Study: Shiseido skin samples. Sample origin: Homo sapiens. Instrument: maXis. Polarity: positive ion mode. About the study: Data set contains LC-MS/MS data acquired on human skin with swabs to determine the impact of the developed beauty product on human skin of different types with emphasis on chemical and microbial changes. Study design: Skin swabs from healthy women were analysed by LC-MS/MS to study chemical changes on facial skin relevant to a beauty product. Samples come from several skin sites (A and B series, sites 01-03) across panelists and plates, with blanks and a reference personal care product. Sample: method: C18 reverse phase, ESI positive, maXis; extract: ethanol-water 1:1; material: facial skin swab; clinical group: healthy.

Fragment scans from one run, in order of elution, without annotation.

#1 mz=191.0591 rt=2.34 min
130.963 10
134.971 11
138.029 19
142.956 14
147.037 32
147.824 5
162.011 18
179.001 13
191.063 100

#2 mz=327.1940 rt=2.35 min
87.043 3
89.059 42
131.070 3
133.085 100
134.090 5
177.111 42
178.113 4
195.118 3
221.136 12
239.150 9
283.175 9
284.178 3
309.189 3
311.169 2

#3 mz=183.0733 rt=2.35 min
97.964 2
117.036 3
133.963 3
138.040 3
139.052 3
143.956 3
148.056 4
159.968 8
161.063 20
162.011 4
163.027 3
174.981 3
177.977 2
183.077 100

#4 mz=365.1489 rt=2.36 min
192.099 23
220.131 30
253.124 19
263.146 30
285.957 22
306.204 19
316.917 24
317.110 20
320.885 21
321.121 40
342.060 33
348.025 24
350.176 19
363.158 100

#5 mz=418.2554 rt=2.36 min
89.060 3
101.060 2
133.086 10
145.084 9
177.110 5
189.109 2
195.120 4
207.127 3
239.145 3
401.237 100
402.241 17
403.244 2

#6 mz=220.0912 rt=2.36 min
132.043 1
139.052 1
154.058 4
162.053 1
165.019 1
167.064 4
175.020 1
176.070 11
178.069 1
181.039 1
198.081 19
207.054 2
211.043 2
220.095 100

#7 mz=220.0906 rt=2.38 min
98.964 9
132.045 11
139.050 10
148.056 7
152.057 10
154.059 16
157.013 12
167.071 10
176.067 19
181.037 8
189.073 23
198.082 100
199.081 10
207.054 12

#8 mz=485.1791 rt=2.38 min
189.040 5
233.068 11
263.075 7
307.105 5
308.103 8
351.126 5
395.159 17
396.150 4
404.158 4
439.185 100
440.184 34
441.809 4
474.765 4
482.883 5

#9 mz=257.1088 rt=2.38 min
132.041 2
138.041 2
157.084 2
160.053 5
166.080 2
175.026 3
204.081 6
210.149 3
213.087 3
223.048 2
235.100 20
239.147 4
240.151 4
257.113 100

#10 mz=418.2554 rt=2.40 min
89.061 6
90.063 2
133.082 12
177.109 3
189.109 3
195.126 3
221.125 3
283.175 3
401.237 100
402.241 24
418.261 12

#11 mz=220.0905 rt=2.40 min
130.046 16
139.057 18
144.076 10
145.015 12
145.050 14
154.050 18
161.065 18
167.065 73
169.047 14
176.068 11
184.132 11
198.082 100
207.054 13
209.067 10

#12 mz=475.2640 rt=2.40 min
101.060 68
119.071 42
145.083 100
189.106 43
195.115 34
239.151 29
251.145 43
263.145 32
269.156 31
313.256 24
325.181 34
400.492 27
431.242 34
439.186 32

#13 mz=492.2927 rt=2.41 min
89.058 3
101.057 6
119.070 5
163.093 4
251.087 4
251.148 6
423.209 5
423.249 4
445.209 11
475.272 100
476.276 31
477.278 7
489.236 4
492.295 14

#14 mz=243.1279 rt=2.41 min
123.120 27
132.103 54
158.113 20
182.098 20
183.111 15
197.123 22
200.161 20
225.151 32
243.129 100

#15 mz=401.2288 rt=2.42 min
89.058 70
101.059 37
127.072 27
133.086 100
136.077 27
145.086 55
177.110 63
178.116 30
189.110 58
195.119 24
229.120 31
242.182 24
258.100 28
313.184 36

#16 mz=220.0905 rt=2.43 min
132.042 17
145.016 13
145.052 26
152.060 25
154.055 45
167.063 100
170.966 13
182.978 14
184.971 11
189.076 11
198.085 27
199.082 13
200.953 14
213.046 15

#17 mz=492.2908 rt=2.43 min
174.133 7
227.931 6
269.170 10
278.118 7
371.220 6
371.268 5
435.213 12
440.452 6
446.827 5
457.527 6
475.274 100
476.277 22
477.285 14
482.020 9

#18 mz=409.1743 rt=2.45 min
219.082 41
223.104 52
277.097 100
289.208 41
321.132 63
365.244 65
398.188 41
407.191 41
407.224 42
407.468 58

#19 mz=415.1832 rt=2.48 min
133.082 10
139.050 7
175.058 16
193.063 35
219.082 10
242.109 10
307.134 13
323.876 8
328.102 6
371.236 14
372.655 7
395.189 100
396.188 23
413.200 15

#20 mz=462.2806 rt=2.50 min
107.067 2
133.087 8
177.114 3
189.109 4
195.128 4
239.147 4
279.119 2
320.022 2
383.228 3
393.213 8
445.266 100
446.267 16
447.294 3
460.214 2

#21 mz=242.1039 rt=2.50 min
157.080 3
160.061 4
167.070 7
176.067 3
182.078 4
193.053 3
198.083 11
207.053 9
219.052 8
220.097 22
223.133 3
225.069 3
231.928 4
242.107 100

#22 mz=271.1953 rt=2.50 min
86.097 6
95.084 7
114.053 5
115.035 5
141.089 6
158.115 11
198.922 3
224.042 4
227.137 4
238.120 5
252.963 9
254.138 100
255.143 8
260.912 4

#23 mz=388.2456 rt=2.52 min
89.061 7
133.083 10
159.106 4
177.108 6
239.140 4
240.164 3
283.175 6
297.841 3
337.221 5
338.899 5
371.226 100
371.276 5
372.229 21
388.250 19

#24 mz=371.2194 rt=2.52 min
89.060 30
107.073 33
133.086 100
134.078 35
177.112 69
208.094 32
253.085 30
268.107 32
283.172 65
298.099 34
309.170 31
355.190 29
356.202 54
369.173 45

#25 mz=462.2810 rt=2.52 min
89.063 4
90.071 3
133.085 10
151.097 4
177.105 3
189.108 4
239.144 5
345.414 3
445.263 100
446.267 23
447.275 5
448.270 3
460.253 4
462.284 26

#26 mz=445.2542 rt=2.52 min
89.056 21
101.058 19
133.084 99
177.114 18
199.115 33
217.090 22
221.149 22
233.137 22
239.153 22
265.142 100
266.150 36
328.116 24
435.436 20
443.716 19

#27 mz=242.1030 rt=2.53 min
140.145 25
141.122 30
152.060 40
167.068 95
174.072 54
195.030 50
197.088 38
198.081 31
202.109 21
207.134 32
207.980 33
208.928 21
220.096 100
223.033 21

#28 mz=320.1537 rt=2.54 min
133.090 13
135.054 42
137.059 20
163.048 100
164.052 16
171.148 14
181.054 19
200.088 13
219.038 13
219.057 16
249.895 13
280.166 20
298.098 72
302.160 13

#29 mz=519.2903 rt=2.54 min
89.062 45
101.059 85
133.085 53
145.080 51
171.099 36
177.114 45
178.117 45
181.051 45
251.148 100
311.166 35
357.211 38
399.855 33
507.489 38
508.005 51

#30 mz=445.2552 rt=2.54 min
97.087 16
133.085 71
140.110 17
151.045 19
163.100 17
177.115 27
195.126 25
219.135 19
235.129 23
247.134 20
265.142 100
336.153 20
358.221 19
426.795 34

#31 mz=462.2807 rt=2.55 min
177.118 8
189.111 10
221.125 11
247.138 10
263.134 10
298.089 10
352.952 9
383.248 10
393.205 8
403.234 10
444.079 8
445.264 100
446.276 23
447.274 16

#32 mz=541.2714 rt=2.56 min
281.089 22
322.035 23
358.145 24
359.867 23
369.104 21
430.418 23
443.057 29
458.250 24
471.760 20
479.252 100
507.496 21
538.330 20
539.185 59
539.293 41

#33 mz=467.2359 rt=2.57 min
141.102 76
157.044 54
231.018 46
274.881 48
322.146 66
331.227 47
331.999 56
362.856 67
375.081 47
376.815 60
394.134 46
404.242 48
410.837 93
446.878 100

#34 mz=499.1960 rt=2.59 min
189.042 3
207.053 4
233.069 11
234.071 2
251.080 9
277.093 13
321.121 4
365.145 3
409.171 7
453.201 100
454.202 15
455.207 3

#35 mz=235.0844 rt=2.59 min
131.942 12
134.055 20
138.032 100
139.032 16
147.038 49
148.041 15
160.044 43
182.059 25
183.060 19
191.072 21
204.070 16
205.012 42
219.055 15
228.098 20

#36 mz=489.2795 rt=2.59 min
89.061 11
133.085 26
145.085 12
189.042 18
189.111 10
195.124 11
233.068 32
233.137 8
277.093 31
321.121 11
409.180 10
415.252 27
453.199 100
454.208 13

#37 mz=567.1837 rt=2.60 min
133.089 6
189.044 6
207.052 8
233.067 26
234.076 7
251.076 16
259.080 10
277.088 18
303.110 9
409.170 15
453.201 100
454.201 28
455.217 6
475.173 7

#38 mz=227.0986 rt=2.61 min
123.084 3
134.051 3
135.047 4
145.021 3
152.057 3
161.063 35
174.072 7
183.075 53
189.043 20
205.090 100
206.093 7
207.053 15
218.092 4
219.075 4

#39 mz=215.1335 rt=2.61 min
121.102 4
154.121 58
155.123 14
172.132 100
173.134 8
174.973 4
174.994 5
180.102 3
196.956 4
197.127 43
213.087 4

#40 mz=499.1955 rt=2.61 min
189.044 7
207.052 8
231.056 6
233.066 23
251.078 9
277.096 16
290.901 6
321.123 7
326.871 6
409.170 9
453.202 100
453.250 8
454.201 40
455.197 15

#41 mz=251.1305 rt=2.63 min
165.076 2
175.042 3
180.925 3
190.097 2
191.104 100
191.165 3
192.106 17
194.946 2
207.057 3
216.937 6
226.048 4
234.950 12
243.102 2

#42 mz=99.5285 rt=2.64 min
99.003 100

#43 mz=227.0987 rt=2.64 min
105.035 79
127.077 100
135.006 48
151.900 66
181.039 74
182.116 98
184.976 88
207.057 52

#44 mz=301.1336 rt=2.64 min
153.004 30
160.054 31
171.111 48
175.028 30
181.054 34
189.046 30
189.125 35
204.083 100
226.089 65
231.050 35
231.988 40
248.105 91
263.079 47
283.165 83

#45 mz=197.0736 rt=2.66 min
121.019 96
159.975 100
166.067 40
177.960 78
178.983 71

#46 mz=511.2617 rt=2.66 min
95.007 49
195.031 25
196.089 24
252.066 30
320.196 26
323.147 31
364.149 29
394.829 35
437.214 26
443.492 26
464.818 33
499.800 33
507.496 100
509.225 25

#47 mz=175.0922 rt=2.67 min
83.082 4
95.085 3
111.080 24
112.083 4
123.041 8
129.088 15
130.061 4
156.074 6
156.971 4
157.084 24
157.968 5
158.001 4
159.004 3
175.095 100

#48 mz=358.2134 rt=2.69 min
145.016 32
145.046 33
161.071 46
209.117 30
217.033 49
222.025 34
230.075 27
245.118 33
247.134 32
247.173 37
263.115 42
272.112 27
298.198 100
299.198 74

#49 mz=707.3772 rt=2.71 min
227.102 22
249.115 100
341.140 18
343.103 18
343.916 16
394.348 28
505.265 18
510.137 19
546.033 21
554.317 18
647.177 20
703.381 34
704.373 64
705.376 55

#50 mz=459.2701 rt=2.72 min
89.059 37
131.070 4
133.085 100
134.087 7
177.111 39
178.117 9
221.137 14
239.151 10
265.161 5
283.170 7
320.108 4
327.196 8
371.220 8
415.253 5

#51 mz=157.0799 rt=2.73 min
93.069 5
95.058 3
95.975 5
106.960 7
123.081 8
124.971 6
133.977 4
134.006 3
141.086 2
157.083 100

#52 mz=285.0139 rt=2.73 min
89.063 5
92.049 11
103.074 5
108.043 17
156.010 100
157.012 9
158.013 8
174.077 5
213.161 5
236.989 5
244.124 6
259.918 7
260.102 6
283.175 7

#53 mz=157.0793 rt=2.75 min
95.091 3
102.999 2
120.980 3
123.082 1
145.015 2
157.082 100

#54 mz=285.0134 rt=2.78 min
111.041 19
156.008 85
164.111 27
167.049 32
212.105 25
219.041 27
237.019 28
248.896 31
259.044 18
264.916 19
267.195 23
268.028 20
283.178 28
285.015 100

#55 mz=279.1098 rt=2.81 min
133.014 64
138.030 64
153.063 65
160.047 83
161.111 58
184.077 62
190.006 75
199.006 65
205.011 63
214.131 69
231.030 62
237.060 93
250.062 72
254.084 100

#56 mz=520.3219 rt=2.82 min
89.060 5
133.085 21
177.110 6
221.137 5
265.165 3
283.176 2
327.201 5
397.246 2
459.282 2
503.305 100
504.310 28
505.310 2
507.492 5

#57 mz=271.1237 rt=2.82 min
139.053 19
181.041 25
189.041 28
190.043 21
192.103 19
197.057 20
201.043 27
227.104 24
234.073 18
249.112 25
252.920 23
253.117 100
255.132 23
259.087 20

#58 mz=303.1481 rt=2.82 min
111.078 13
144.105 15
154.119 10
177.004 10
193.128 10
206.115 25
225.126 10
239.135 61
242.135 12
255.096 11
267.133 49
284.925 10
285.145 100
301.165 16

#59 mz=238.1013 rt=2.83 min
115.003 18
120.078 65
134.088 14
158.071 23
166.086 48
170.963 15
185.072 14
192.099 100
193.091 12
201.100 15
214.943 18
219.046 18
220.024 11
220.095 25

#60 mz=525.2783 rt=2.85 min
86.099 5
182.119 5
201.986 5
266.110 5
267.902 6
310.172 5
398.086 6
420.310 5
448.161 6
456.469 6
464.274 6
485.720 5
522.771 7
525.283 100
